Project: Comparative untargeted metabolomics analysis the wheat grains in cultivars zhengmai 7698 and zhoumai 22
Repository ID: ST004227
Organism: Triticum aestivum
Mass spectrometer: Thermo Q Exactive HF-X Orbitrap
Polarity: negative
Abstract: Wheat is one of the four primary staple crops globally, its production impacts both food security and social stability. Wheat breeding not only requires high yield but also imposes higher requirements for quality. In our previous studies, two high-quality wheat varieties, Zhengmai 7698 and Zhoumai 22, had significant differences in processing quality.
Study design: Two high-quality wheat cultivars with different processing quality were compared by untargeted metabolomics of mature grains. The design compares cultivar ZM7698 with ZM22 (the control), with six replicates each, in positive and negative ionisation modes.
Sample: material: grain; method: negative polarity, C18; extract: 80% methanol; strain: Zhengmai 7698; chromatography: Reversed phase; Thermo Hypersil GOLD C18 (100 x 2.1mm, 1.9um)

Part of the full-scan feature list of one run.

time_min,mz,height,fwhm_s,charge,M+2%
1.29,495.008,2.2e6,4,-,-
1.29,303.024,2.0e6,2,-,-
1.29,245.034,2.0e6,4,-,-
1.29,166.832,1.9e6,2,-,-
1.29,634.084,1.5e6,2,-,-
1.29,302.040,1.5e6,2,-,-
1.29,134.864,1.5e6,2,-,-
1.29,127.050,1.4e6,2,-,-
1.29,708.018,1.1e6,2,-,-
1.29,209.081,1.0e6,3,-,-
1.29,429.021,1.0e6,4,-,-
1.29,305.919,1.0e6,2,-,-
1.29,289.979,1.0e6,3,-,-
1.30,201.802,8.1e6,3,-,-
1.30,271.104,7.1e6,4,1,-
1.30,193.815,3.9e6,3,-,-
1.30,220.032,3.6e6,3,-,-
1.30,439.938,3.1e6,2,-,-
1.30,441.935,2.9e6,2,-,-
1.30,267.963,1.9e6,2,-,-
1.30,196.811,1.6e6,2,-,-
1.30,189.988,1.6e6,3,-,-
1.30,784.051,1.5e6,2,-,-
1.30,261.029,1.4e6,4,-,-
1.30,782.054,1.4e6,2,-,-
1.30,443.932,1.3e6,2,-,-
1.30,320.972,1.3e6,4,-,-
1.30,200.805,1.1e6,2,-,-
1.30,134.942,1.0e6,3,-,-
1.30,309.077,1.0e6,3,-,-
1.31,261.038,7.9e6,4,-,-
1.31,219.978,5.8e6,2,-,-
1.31,257.934,5.3e6,2,-,-
1.31,184.001,5.2e6,2,-,-
1.31,283.067,4.2e6,4,-,-
1.31,247.059,4.2e6,3,-,-
1.31,366.005,4.0e6,2,-,-
1.31,708.122,3.8e6,2,-,-
1.31,300.049,3.7e6,4,-,-
1.31,318.976,3.3e6,2,-,-
